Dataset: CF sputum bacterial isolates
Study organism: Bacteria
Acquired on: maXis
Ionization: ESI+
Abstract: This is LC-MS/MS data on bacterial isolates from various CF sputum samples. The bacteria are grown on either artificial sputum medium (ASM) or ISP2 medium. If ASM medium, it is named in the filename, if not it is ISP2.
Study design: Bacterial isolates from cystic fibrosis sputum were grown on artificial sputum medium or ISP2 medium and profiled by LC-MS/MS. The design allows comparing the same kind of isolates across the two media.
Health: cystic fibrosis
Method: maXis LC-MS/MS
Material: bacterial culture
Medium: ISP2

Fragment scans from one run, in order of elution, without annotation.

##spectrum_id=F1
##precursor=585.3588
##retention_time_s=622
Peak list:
125.133 / 445
147.099 / 319
156.985 / 345
180.097 / 325
194.118 / 345
283.256 / 513
298.310 / 366
311.290 / 1000
582.583 / 419
583.586 / 435

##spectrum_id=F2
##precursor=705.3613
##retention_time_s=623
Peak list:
129.085 / 84
173.073 / 100
313.177 / 108
553.393 / 104
569.384 / 1000
570.390 / 236
667.235 / 298
668.240 / 167
669.238 / 172
703.459 / 284

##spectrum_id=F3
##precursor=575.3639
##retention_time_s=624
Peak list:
131.098 / 127
165.089 / 129
177.113 / 144
321.175 / 129
414.291 / 147
424.849 / 147
536.250 / 185
566.563 / 129
572.387 / 1000
573.382 / 310

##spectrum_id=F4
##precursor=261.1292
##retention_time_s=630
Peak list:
115.955 / 434
174.875 / 360
175.058 / 1000
188.073 / 349
189.070 / 309
200.112 / 326
230.885 / 309
245.115 / 566
248.123 / 297
261.126 / 457

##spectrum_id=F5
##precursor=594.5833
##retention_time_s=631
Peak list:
133.085 / 236
135.073 / 232
137.027 / 272
180.078 / 224
284.261 / 346
338.338 / 504
353.248 / 236
387.970 / 244
417.056 / 295
594.582 / 1000

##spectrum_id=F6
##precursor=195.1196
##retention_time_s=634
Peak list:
47.001 / 435
96.098 / 588
122.087 / 494
124.100 / 659
136.103 / 577
150.121 / 789
178.060 / 1000
179.057 / 647
180.065 / 553
182.092 / 483

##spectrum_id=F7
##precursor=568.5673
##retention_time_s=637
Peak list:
181.046 / 104
226.945 / 99
283.258 / 119
284.261 / 85
284.290 / 408
311.290 / 181
312.324 / 191
313.177 / 197
327.192 / 102
568.564 / 1000

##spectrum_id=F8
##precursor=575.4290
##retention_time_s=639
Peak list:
177.106 / 193
247.078 / 144
317.010 / 141
463.298 / 355
463.330 / 149
464.300 / 175
517.864 / 136
572.395 / 157
573.376 / 152
575.424 / 1000

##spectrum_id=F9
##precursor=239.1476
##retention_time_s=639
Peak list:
131.077 / 733
139.049 / 813
147.096 / 733
149.070 / 827
166.076 / 854
185.115 / 840
212.127 / 760
222.123 / 987
223.125 / 867
224.129 / 1000

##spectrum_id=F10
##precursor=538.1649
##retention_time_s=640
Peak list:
149.037 / 403
167.052 / 393
281.046 / 388
299.057 / 1000
300.057 / 646
301.060 / 333
311.286 / 406
326.958 / 305
344.973 / 328
415.031 / 496

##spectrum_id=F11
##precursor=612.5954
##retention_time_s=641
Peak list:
171.114 / 541
208.776 / 532
240.092 / 532
245.159 / 649
282.332 / 532
284.291 / 928
299.056 / 541
355.069 / 1000
356.065 / 649
357.062 / 1000

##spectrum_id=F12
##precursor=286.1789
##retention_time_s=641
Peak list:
46.067 / 212
153.176 / 198
175.059 / 289
186.049 / 1000
187.056 / 161
188.065 / 234
212.066 / 161
212.867 / 157
284.331 / 176
286.175 / 322

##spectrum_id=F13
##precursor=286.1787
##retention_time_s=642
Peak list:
99.903 / 275
162.185 / 288
170.088 / 266
174.049 / 563
175.057 / 1000
186.052 / 825
228.888 / 253
236.866 / 292
258.121 / 240
271.136 / 297

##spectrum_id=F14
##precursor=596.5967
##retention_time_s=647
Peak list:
175.107 / 200
215.141 / 216
283.272 / 332
311.297 / 306
312.324 / 603
338.338 / 377
418.993 / 197
437.166 / 200
594.580 / 381
596.596 / 1000

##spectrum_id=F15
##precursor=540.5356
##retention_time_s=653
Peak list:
129.010 / 232
149.043 / 266
169.984 / 316
256.259 / 1000
284.298 / 409
300.055 / 257
311.290 / 705
538.240 / 240
538.318 / 257
540.533 / 928

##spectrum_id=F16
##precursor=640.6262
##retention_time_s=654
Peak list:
189.107 / 166
283.254 / 233
356.347 / 188
357.355 / 257
597.252 / 1000
598.252 / 549
599.252 / 480
600.252 / 208
638.608 / 166
640.620 / 703

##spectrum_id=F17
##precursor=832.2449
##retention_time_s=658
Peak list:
149.039 / 430
221.078 / 595
241.082 / 392
299.056 / 456
355.067 / 1000
356.062 / 776
357.063 / 679
358.069 / 435
373.074 / 443
503.104 / 350

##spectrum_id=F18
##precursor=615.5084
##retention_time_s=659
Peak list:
102.082 / 245
133.079 / 285
158.957 / 188
201.120 / 218
301.064 / 188
373.283 / 285
522.238 / 225
582.828 / 188
612.583 / 325
615.501 / 1000

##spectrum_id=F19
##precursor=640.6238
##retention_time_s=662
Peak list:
133.081 / 420
283.257 / 780
300.673 / 433
311.295 / 653
313.164 / 413
338.345 / 427
505.279 / 420
533.763 / 480
608.578 / 427
640.619 / 1000

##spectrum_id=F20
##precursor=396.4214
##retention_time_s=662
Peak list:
104.107 / 716
160.970 / 716
164.976 / 701
207.175 / 776
219.911 / 821
254.222 / 836
340.354 / 1000
341.351 / 687
357.143 / 687
379.311 / 836

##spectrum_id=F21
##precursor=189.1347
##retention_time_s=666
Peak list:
132.090 / 267
148.106 / 302
158.088 / 368
159.085 / 1000
160.092 / 559
171.086 / 493
172.107 / 438
173.106 / 590
174.111 / 681
189.131 / 444

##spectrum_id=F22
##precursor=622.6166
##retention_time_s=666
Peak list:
162.996 / 385
165.083 / 380
173.989 / 410
267.167 / 361
311.294 / 506
313.182 / 374
338.338 / 1000
553.396 / 392
573.443 / 331
622.609 / 596

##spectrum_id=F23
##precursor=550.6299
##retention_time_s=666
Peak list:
129.993 / 105
160.131 / 108
263.195 / 155
279.112 / 103
313.177 / 1000
480.261 / 95
494.208 / 103
500.184 / 131
523.275 / 107
550.629 / 208

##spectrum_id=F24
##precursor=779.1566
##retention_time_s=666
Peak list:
179.114 / 207
219.147 / 222
232.162 / 257
309.237 / 238
319.320 / 203
438.271 / 207
446.111 / 230
605.523 / 218
647.558 / 218
779.149 / 1000

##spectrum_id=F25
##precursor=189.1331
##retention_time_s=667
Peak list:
57.061 / 251
148.105 / 235
149.128 / 247
158.092 / 413
159.087 / 1000
160.098 / 381
172.104 / 417
173.102 / 247
174.112 / 587
189.132 / 453

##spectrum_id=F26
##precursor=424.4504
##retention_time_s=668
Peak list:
107.959 / 156
133.080 / 153
205.019 / 144
208.955 / 135
242.280 / 147
257.261 / 141
315.154 / 141
387.226 / 167
422.457 / 184
424.447 / 1000

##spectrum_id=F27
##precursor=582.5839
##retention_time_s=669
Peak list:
107.961 / 344
133.081 / 371
156.985 / 323
244.917 / 333
272.179 / 360
283.258 / 349
298.339 / 323
299.326 / 323
313.179 / 709
582.577 / 1000

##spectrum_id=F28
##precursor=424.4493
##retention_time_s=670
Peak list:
135.001 / 351
147.981 / 249
197.075 / 259
222.889 / 244
256.260 / 327
275.062 / 263
357.147 / 249
383.199 / 268
422.280 / 254
424.448 / 1000

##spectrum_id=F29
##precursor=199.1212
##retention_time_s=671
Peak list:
92.876 / 452
155.056 / 571
168.076 / 873
169.071 / 1000
170.089 / 619
172.113 / 548
184.099 / 754
185.109 / 667
187.137 / 460
196.107 / 500

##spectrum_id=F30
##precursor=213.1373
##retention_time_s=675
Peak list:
118.057 / 427
169.072 / 419
171.084 / 320
183.086 / 1000
184.090 / 553
186.083 / 344
195.087 / 423
196.097 / 360
199.115 / 360
211.120 / 383

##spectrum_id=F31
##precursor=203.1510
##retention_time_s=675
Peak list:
158.087 / 492
159.088 / 725
160.105 / 1000
161.091 / 500
174.109 / 483
175.097 / 500
185.111 / 475
186.113 / 542
187.098 / 642
188.126 / 825

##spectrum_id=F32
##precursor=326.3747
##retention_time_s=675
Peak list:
107.957 / 402
124.110 / 210
186.209 / 210
233.025 / 285
233.892 / 262
254.167 / 351
256.883 / 294
299.097 / 210
324.190 / 299
326.373 / 1000

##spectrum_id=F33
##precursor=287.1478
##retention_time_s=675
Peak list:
103.071 / 340
138.942 / 414
146.048 / 340
152.949 / 401
175.055 / 667
186.050 / 1000
194.866 / 352
202.092 / 321
230.128 / 315
247.074 / 333

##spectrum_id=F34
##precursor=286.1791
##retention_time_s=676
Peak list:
86.053 / 351
121.024 / 309
147.064 / 309
165.091 / 319
175.058 / 1000
186.050 / 388
188.066 / 356
190.080 / 341
219.059 / 330
242.103 / 346

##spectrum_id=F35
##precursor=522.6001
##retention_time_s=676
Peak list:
130.988 / 745
158.960 / 622
221.134 / 622
241.132 / 689
263.197 / 878
281.280 / 611
296.057 / 678
299.067 / 745
385.184 / 600
522.597 / 1000

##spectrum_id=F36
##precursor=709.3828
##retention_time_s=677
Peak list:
146.114 / 200
177.105 / 207
233.179 / 231
251.126 / 203
265.959 / 234
270.995 / 200
357.347 / 197
469.333 / 200
691.487 / 197
709.379 / 1000

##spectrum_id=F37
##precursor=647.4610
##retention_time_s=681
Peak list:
115.071 / 192
127.069 / 214
153.159 / 199
158.083 / 203
158.965 / 207
162.897 / 199
172.102 / 214
345.242 / 196
385.225 / 221
647.454 / 1000

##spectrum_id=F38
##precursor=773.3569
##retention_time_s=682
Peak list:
122.089 / 259
190.149 / 271
200.945 / 384
221.134 / 474
241.101 / 392
309.983 / 284
494.975 / 328
529.133 / 371
636.605 / 271
773.352 / 1000

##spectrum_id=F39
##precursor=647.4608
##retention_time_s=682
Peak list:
65.071 / 118
147.097 / 191
177.107 / 144
226.944 / 132
239.960 / 179
281.174 / 120
333.184 / 118
438.284 / 116
643.056 / 116
647.457 / 1000

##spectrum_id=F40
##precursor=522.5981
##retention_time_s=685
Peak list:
105.065 / 264
122.090 / 289
211.117 / 350
217.002 / 249
239.146 / 264
270.304 / 264
281.200 / 325
320.259 / 264
480.378 / 284
522.595 / 1000

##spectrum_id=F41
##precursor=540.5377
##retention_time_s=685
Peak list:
102.088 / 282
168.077 / 356
177.104 / 245
190.105 / 282
265.960 / 370
268.961 / 269
330.846 / 259
333.892 / 347
347.162 / 370
540.532 / 1000

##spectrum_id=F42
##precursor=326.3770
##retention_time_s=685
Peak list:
184.163 / 178
206.117 / 188
206.257 / 191
241.104 / 211
244.888 / 174
262.024 / 171
263.950 / 215
277.903 / 174
290.117 / 188
326.376 / 1000

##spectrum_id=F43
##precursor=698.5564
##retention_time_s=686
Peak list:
150.077 / 175
158.093 / 209
177.110 / 232
208.138 / 172
235.055 / 219
253.066 / 1000
271.076 / 212
279.225 / 170
299.067 / 191
327.142 / 204

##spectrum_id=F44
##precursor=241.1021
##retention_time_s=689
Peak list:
128.055 / 436
143.065 / 411
151.132 / 444
185.098 / 871
198.113 / 758
209.104 / 653
211.121 / 436
223.111 / 1000
224.124 / 766
228.159 / 427

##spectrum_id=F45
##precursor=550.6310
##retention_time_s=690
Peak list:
129.979 / 154
194.941 / 154
195.060 / 151
233.926 / 160
280.892 / 185
281.046 / 154
313.176 / 1000
314.176 / 223
317.173 / 201
550.627 / 834

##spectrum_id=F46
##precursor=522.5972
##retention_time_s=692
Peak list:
141.095 / 270
184.877 / 230
267.277 / 324
269.307 / 243
347.115 / 288
366.848 / 248
410.216 / 279
490.455 / 243
520.565 / 234
522.595 / 1000

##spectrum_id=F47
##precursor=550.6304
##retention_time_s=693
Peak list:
122.938 / 122
160.043 / 113
177.105 / 122
187.105 / 138
219.115 / 117
260.886 / 107
310.073 / 115
313.178 / 1000
314.182 / 197
550.626 / 702

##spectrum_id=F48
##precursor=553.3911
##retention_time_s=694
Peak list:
129.980 / 74
161.061 / 68
262.057 / 64
263.193 / 101
313.112 / 66
313.177 / 1000
314.182 / 124
315.180 / 77
550.626 / 373
553.386 / 180

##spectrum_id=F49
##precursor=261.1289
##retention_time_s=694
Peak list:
134.085 / 389
162.134 / 389
163.103 / 403
175.056 / 564
192.866 / 362
225.149 / 403
234.112 / 423
246.123 / 362
248.127 / 1000
261.126 / 429

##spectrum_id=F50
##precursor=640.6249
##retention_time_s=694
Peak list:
115.072 / 122
133.078 / 152
156.979 / 154
177.106 / 202
200.957 / 130
233.227 / 120
283.258 / 147
311.295 / 189
638.597 / 128
640.623 / 1000

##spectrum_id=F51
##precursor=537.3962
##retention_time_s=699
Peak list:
129.982 / 84
158.963 / 138
166.084 / 104
173.077 / 78
256.260 / 92
265.965 / 81
299.054 / 117
311.299 / 86
371.091 / 96
537.390 / 1000

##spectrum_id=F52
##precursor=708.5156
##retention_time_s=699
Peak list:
108.076 / 496
129.981 / 532
164.111 / 613
164.925 / 522
198.945 / 496
271.166 / 504
431.484 / 496
495.255 / 712
552.340 / 567
663.456 / 1000

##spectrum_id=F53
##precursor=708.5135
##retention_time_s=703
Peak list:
129.981 / 613
171.120 / 533
186.122 / 511
338.841 / 460
357.186 / 503
418.986 / 525
551.334 / 453
608.392 / 621
663.465 / 1000
706.531 / 547

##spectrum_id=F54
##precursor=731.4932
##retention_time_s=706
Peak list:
173.093 / 269
186.119 / 191
193.132 / 188
203.121 / 194
467.995 / 204
686.438 / 1000
687.438 / 707
728.485 / 278
728.676 / 225
729.222 / 191

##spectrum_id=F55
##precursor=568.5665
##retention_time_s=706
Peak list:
129.982 / 298
184.978 / 275
194.115 / 289
194.229 / 289
226.948 / 234
249.141 / 303
312.325 / 711
367.338 / 239
403.188 / 298
568.568 / 1000

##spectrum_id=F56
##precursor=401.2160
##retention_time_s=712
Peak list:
111.149 / 284
121.064 / 289
129.981 / 553
144.072 / 320
156.980 / 320
187.923 / 264
196.981 / 345
353.180 / 1000
353.677 / 574
398.175 / 269

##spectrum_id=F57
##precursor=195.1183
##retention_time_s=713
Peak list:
122.090 / 317
135.094 / 409
136.106 / 347
150.123 / 1000
152.102 / 305
153.061 / 347
155.054 / 323
178.065 / 378
178.097 / 360
180.077 / 518

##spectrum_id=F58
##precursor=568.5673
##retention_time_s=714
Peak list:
123.038 / 214
133.073 / 210
150.128 / 240
283.261 / 330
284.294 / 232
285.300 / 243
311.287 / 288
334.157 / 251
503.321 / 259
568.563 / 1000

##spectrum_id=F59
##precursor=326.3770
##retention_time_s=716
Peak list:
95.044 / 147
132.981 / 154
142.932 / 173
159.872 / 211
175.949 / 188
216.089 / 211
233.826 / 150
252.168 / 184
279.904 / 165
326.378 / 1000

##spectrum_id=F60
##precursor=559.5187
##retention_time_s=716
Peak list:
109.096 / 570
162.098 / 554
181.943 / 463
285.026 / 397
316.171 / 446
393.199 / 446
491.281 / 397
503.375 / 512
557.394 / 430
559.520 / 1000

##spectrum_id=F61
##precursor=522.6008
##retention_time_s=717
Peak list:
133.076 / 257
186.096 / 291
207.210 / 222
252.870 / 244
285.057 / 235
450.463 / 261
454.992 / 278
502.425 / 226
503.688 / 244
522.600 / 1000

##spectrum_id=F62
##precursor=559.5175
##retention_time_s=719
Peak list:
127.072 / 157
129.981 / 281
133.078 / 139
194.112 / 172
200.957 / 163
257.121 / 180
284.258 / 142
311.284 / 166
434.390 / 154
559.515 / 1000

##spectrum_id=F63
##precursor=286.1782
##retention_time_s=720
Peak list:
45.946 / 388
125.059 / 533
132.045 / 418
148.071 / 352
176.066 / 339
177.071 / 430
186.050 / 1000
271.118 / 600
273.149 / 497
286.178 / 630

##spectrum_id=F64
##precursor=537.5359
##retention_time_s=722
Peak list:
129.979 / 154
197.945 / 127
213.112 / 136
268.197 / 120
282.278 / 1000
283.278 / 287
284.291 / 129
294.913 / 129
299.302 / 274
300.312 / 177

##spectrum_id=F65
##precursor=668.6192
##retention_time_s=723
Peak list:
219.204 / 295
227.958 / 387
270.243 / 318
283.258 / 1000
283.296 / 416
284.261 / 491
298.328 / 376
315.182 / 382
359.878 / 295
666.648 / 422

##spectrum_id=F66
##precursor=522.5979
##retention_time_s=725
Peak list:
130.049 / 173
158.955 / 170
172.089 / 167
181.943 / 170
195.119 / 190
243.076 / 193
277.138 / 210
310.280 / 240
359.044 / 187
522.594 / 1000

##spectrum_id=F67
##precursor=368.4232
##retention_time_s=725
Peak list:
123.071 / 252
183.182 / 271
198.185 / 252
211.212 / 220
297.113 / 215
304.133 / 243
324.324 / 229
325.350 / 640
352.194 / 220
368.423 / 1000

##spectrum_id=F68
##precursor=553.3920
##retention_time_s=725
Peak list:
156.980 / 129
282.965 / 127
283.173 / 127
313.007 / 138
313.179 / 1000
314.184 / 344
364.297 / 147
550.635 / 305
551.626 / 468
553.397 / 271

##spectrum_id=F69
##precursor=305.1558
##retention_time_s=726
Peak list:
98.055 / 178
113.054 / 1000
114.053 / 144
123.074 / 134
141.086 / 173
156.980 / 131
158.973 / 141
249.123 / 181
289.164 / 149
291.180 / 136

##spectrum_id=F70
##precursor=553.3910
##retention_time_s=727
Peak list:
105.063 / 84
214.971 / 83
263.192 / 321
280.300 / 79
313.178 / 1000
314.178 / 118
439.376 / 76
550.629 / 211
551.630 / 101
553.389 / 235

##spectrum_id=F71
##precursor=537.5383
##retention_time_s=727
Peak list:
262.131 / 142
281.296 / 223
282.277 / 1000
283.291 / 144
299.053 / 203
299.299 / 299
300.332 / 139
306.156 / 167
311.289 / 162
315.239 / 187

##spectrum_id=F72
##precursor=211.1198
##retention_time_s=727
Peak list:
139.961 / 437
144.079 / 454
168.075 / 437
169.067 / 882
182.088 / 471
183.087 / 597
195.094 / 1000
196.102 / 479
209.102 / 462
211.118 / 697

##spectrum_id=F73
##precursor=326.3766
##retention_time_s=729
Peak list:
107.969 / 151
119.080 / 148
135.110 / 193
216.171 / 142
226.944 / 148
251.906 / 142
262.898 / 142
279.977 / 169
324.213 / 220
326.374 / 1000

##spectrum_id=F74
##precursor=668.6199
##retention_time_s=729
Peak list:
87.036 / 423
210.124 / 410
226.951 / 385
283.258 / 1000
284.283 / 410
311.288 / 974
312.297 / 756
538.365 / 397
666.630 / 474
668.617 / 545

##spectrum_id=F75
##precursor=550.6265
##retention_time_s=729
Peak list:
107.958 / 182
115.072 / 164
161.120 / 170
302.155 / 201
313.179 / 1000
314.182 / 208
416.202 / 167
547.414 / 164
548.634 / 267
550.623 / 679

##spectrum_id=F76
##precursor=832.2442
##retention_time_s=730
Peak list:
184.068 / 117
225.037 / 111
239.091 / 149
299.055 / 298
355.065 / 1000
356.066 / 287
357.062 / 367
359.024 / 115
429.092 / 176
431.076 / 113

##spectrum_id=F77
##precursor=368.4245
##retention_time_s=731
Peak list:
129.979 / 261
155.986 / 188
184.885 / 217
227.154 / 208
280.100 / 251
284.294 / 256
291.233 / 198
308.153 / 295
324.318 / 329
368.420 / 1000

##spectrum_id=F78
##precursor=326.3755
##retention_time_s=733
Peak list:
101.052 / 226
107.958 / 192
135.000 / 230
225.102 / 171
229.150 / 174
297.137 / 164
306.170 / 185
307.154 / 240
324.152 / 192
326.375 / 1000

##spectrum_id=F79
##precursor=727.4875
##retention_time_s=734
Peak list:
145.122 / 209
147.094 / 252
178.123 / 222
205.162 / 229
220.159 / 229
221.209 / 202
310.309 / 209
351.236 / 202
430.085 / 202
727.484 / 1000

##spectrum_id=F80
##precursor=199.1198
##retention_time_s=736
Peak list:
96.928 / 383
115.050 / 422
145.069 / 604
156.081 / 416
160.075 / 396
169.070 / 1000
170.088 / 565
182.085 / 656
183.089 / 812
184.106 / 480

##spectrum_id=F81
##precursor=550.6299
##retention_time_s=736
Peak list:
97.069 / 114
104.995 / 106
213.098 / 106
253.198 / 106
313.177 / 1000
314.180 / 165
373.077 / 116
547.388 / 121
548.580 / 108
550.626 / 386

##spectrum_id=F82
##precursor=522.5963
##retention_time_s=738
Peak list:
145.172 / 1000
156.105 / 970
208.912 / 985
258.184 / 803
277.093 / 894
312.910 / 772
327.029 / 788
340.869 / 742
481.171 / 985
503.331 / 742

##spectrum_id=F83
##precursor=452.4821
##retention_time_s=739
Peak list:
73.928 / 1000
129.962 / 844
168.948 / 985
257.226 / 797
283.230 / 844
301.094 / 860
325.111 / 766
371.100 / 797
427.396 / 891
450.176 / 797

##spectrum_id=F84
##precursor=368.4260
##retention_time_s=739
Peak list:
129.964 / 1000
134.974 / 686
158.969 / 600
159.087 / 700
162.969 / 829
164.898 / 786
165.094 / 700
297.086 / 829
324.276 / 643
342.056 / 986

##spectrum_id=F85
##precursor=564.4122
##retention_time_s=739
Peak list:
133.062 / 589
151.078 / 610
151.117 / 568
171.101 / 621
177.086 / 600
226.913 / 1000
232.998 / 621
272.884 / 589
310.267 / 621
487.300 / 600

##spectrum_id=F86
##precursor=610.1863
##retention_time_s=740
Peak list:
107.946 / 155
239.055 / 198
249.125 / 178
280.998 / 153
284.961 / 209
299.013 / 153
311.243 / 138
355.013 / 1000
357.015 / 210
418.932 / 197

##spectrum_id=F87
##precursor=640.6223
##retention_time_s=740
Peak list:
109.055 / 577
133.063 / 1000
173.082 / 691
187.080 / 732
200.913 / 608
283.211 / 835
284.967 / 588
311.236 / 608
424.710 / 670
469.258 / 588

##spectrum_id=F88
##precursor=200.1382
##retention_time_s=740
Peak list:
115.031 / 935
140.022 / 626
142.049 / 654
168.047 / 813
170.066 / 860
172.079 / 1000
173.078 / 888
185.083 / 888
186.088 / 804
198.099 / 729

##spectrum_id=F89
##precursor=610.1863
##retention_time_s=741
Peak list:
167.025 / 383
239.053 / 479
284.964 / 396
299.014 / 392
300.007 / 371
311.247 / 579
355.013 / 1000
356.011 / 438
400.918 / 587
607.315 / 333

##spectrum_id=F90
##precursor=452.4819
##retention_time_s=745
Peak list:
129.985 / 240
133.080 / 274
200.235 / 291
233.060 / 266
242.242 / 350
256.257 / 283
284.286 / 409
310.308 / 270
450.237 / 270
452.479 / 1000

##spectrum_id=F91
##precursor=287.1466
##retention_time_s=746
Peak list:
166.826 / 266
174.046 / 435
175.058 / 266
186.049 / 1000
186.069 / 280
188.063 / 614
200.108 / 251
201.069 / 275
285.134 / 275
285.348 / 251

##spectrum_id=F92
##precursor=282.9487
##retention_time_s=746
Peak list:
102.064 / 629
129.979 / 1000
178.960 / 528
200.066 / 584
226.111 / 562
238.156 / 775
238.249 / 686
243.877 / 629
254.282 / 742
280.199 / 584

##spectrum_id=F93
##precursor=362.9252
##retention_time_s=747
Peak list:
123.938 / 380
129.979 / 380
149.021 / 458
158.959 / 1000
192.166 / 380
226.944 / 514
317.171 / 401
331.209 / 437
360.348 / 416
361.152 / 408

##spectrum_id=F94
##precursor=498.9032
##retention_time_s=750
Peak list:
113.014 / 203
117.051 / 266
133.042 / 224
161.080 / 200
177.051 / 179
226.877 / 1000
230.950 / 176
241.176 / 203
292.113 / 200
432.199 / 190

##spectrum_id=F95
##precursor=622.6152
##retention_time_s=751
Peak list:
103.037 / 627
125.094 / 568
129.942 / 578
147.093 / 677
179.058 / 627
297.030 / 608
311.197 / 1000
312.192 / 598
338.239 / 637
619.394 / 568

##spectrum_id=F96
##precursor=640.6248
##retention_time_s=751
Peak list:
129.943 / 686
193.067 / 674
200.887 / 708
312.219 / 843
322.073 / 775
345.873 / 787
398.148 / 730
586.890 / 629
614.522 / 640
638.402 / 1000

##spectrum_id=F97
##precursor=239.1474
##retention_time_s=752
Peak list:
95.048 / 496
148.011 / 479
160.052 / 463
170.031 / 471
172.052 / 496
209.037 / 430
210.077 / 529
222.044 / 669
223.057 / 570
225.060 / 1000

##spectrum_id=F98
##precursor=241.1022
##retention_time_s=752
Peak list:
71.876 / 381
91.033 / 417
157.063 / 403
163.058 / 388
170.052 / 576
211.087 / 798
212.100 / 1000
223.083 / 727
224.089 / 489
225.095 / 547

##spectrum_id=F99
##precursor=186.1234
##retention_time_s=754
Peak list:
101.894 / 272
116.964 / 243
156.079 / 239
170.088 / 529
171.089 / 1000
172.107 / 330
173.103 / 373
174.111 / 391
182.092 / 319
184.108 / 319

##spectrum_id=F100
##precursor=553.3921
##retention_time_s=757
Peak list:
111.861 / 159
121.969 / 138
147.978 / 155
177.926 / 142
263.154 / 250
264.157 / 131
313.132 / 1000
314.130 / 245
550.546 / 241
551.546 / 148

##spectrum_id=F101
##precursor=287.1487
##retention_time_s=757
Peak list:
146.042 / 490
150.064 / 363
175.033 / 675
186.023 / 1000
188.034 / 828
190.057 / 363
206.154 / 344
240.198 / 350
270.051 / 414
273.103 / 382

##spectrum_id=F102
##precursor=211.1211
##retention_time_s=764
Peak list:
66.065 / 343
144.072 / 329
154.058 / 363
156.059 / 343
182.094 / 404
183.086 / 534
195.090 / 658
196.099 / 1000
197.105 / 706
198.114 / 781

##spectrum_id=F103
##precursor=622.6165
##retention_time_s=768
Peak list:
133.075 / 540
139.114 / 312
311.285 / 668
379.112 / 297
422.353 / 302
474.289 / 332
619.534 / 515
620.510 / 480
620.522 / 337
622.615 / 1000

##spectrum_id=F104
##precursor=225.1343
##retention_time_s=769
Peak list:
179.059 / 351
180.053 / 421
185.104 / 532
194.084 / 374
196.103 / 485
197.103 / 515
198.107 / 532
209.112 / 813
210.108 / 1000
225.137 / 567

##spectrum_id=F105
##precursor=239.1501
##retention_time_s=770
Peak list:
142.061 / 453
155.986 / 394
184.091 / 431
197.101 / 431
199.131 / 606
208.112 / 767
209.107 / 562
222.120 / 474
223.129 / 1000
237.111 / 401

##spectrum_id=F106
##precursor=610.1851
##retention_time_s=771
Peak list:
135.094 / 333
149.042 / 364
240.090 / 390
283.255 / 456
299.059 / 441
355.069 / 1000
356.068 / 446
402.986 / 338
415.035 / 533
579.536 / 431

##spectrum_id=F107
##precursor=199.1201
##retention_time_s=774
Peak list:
145.089 / 478
154.057 / 441
168.078 / 618
169.084 / 691
170.089 / 676
183.087 / 537
184.101 / 1000
185.106 / 809
186.121 / 779
197.104 / 684

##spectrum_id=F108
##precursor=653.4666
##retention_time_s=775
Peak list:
107.958 / 286
161.077 / 376
173.145 / 314
177.099 / 281
186.124 / 314
191.130 / 376
325.303 / 300
438.346 / 286
617.633 / 324
653.472 / 1000

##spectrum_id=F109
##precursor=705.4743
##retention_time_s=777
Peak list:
226.952 / 250
243.020 / 181
274.171 / 168
292.957 / 158
313.175 / 562
314.177 / 161
341.331 / 153
397.276 / 240
637.481 / 1000
638.485 / 196

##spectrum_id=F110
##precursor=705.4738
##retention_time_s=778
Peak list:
133.080 / 258
165.096 / 226
194.103 / 233
313.180 / 651
397.273 / 397
414.313 / 219
591.366 / 226
637.478 / 1000
638.482 / 394
639.480 / 258

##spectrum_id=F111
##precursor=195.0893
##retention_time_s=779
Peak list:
110.075 / 157
117.037 / 190
125.072 / 167
130.056 / 163
150.124 / 314
180.077 / 183
182.081 / 180
188.206 / 177
193.079 / 180
195.087 / 1000

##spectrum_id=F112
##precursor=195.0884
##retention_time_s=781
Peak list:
63.944 / 166
96.051 / 240
118.959 / 169
121.021 / 300
121.038 / 195
133.974 / 166
150.120 / 1000
178.062 / 265
179.070 / 172
195.088 / 623

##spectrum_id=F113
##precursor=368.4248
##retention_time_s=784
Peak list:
107.961 / 168
137.097 / 217
183.051 / 174
184.888 / 289
226.876 / 161
231.030 / 189
244.067 / 217
247.042 / 155
267.165 / 196
368.424 / 1000

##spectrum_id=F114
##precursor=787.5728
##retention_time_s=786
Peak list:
156.985 / 175
173.074 / 865
175.120 / 199
177.114 / 178
242.921 / 321
397.280 / 239
447.829 / 175
563.471 / 210
637.487 / 1000
638.491 / 323

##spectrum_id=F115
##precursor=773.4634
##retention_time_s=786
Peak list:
158.850 / 368
226.948 / 1000
227.953 / 374
255.943 / 361
285.246 / 497
362.929 / 406
637.389 / 426
637.483 / 755
638.488 / 677
663.699 / 394

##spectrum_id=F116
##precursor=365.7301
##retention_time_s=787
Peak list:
184.891 / 919
191.031 / 1000
213.012 / 661
229.080 / 855
233.018 / 871
295.097 / 887
303.152 / 693
321.311 / 807
335.163 / 839
347.116 / 645

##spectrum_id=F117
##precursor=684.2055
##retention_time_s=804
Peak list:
149.040 / 463
185.852 / 439
239.087 / 1000
355.069 / 455
359.027 / 439
418.985 / 463
429.084 / 659
430.087 / 585
496.750 / 415
574.868 / 496

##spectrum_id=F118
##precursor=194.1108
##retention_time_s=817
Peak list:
47.049 / 1000
78.899 / 486
123.967 / 468
126.033 / 413
130.963 / 532
151.025 / 495
151.122 / 395
153.029 / 404
158.968 / 404
178.059 / 413
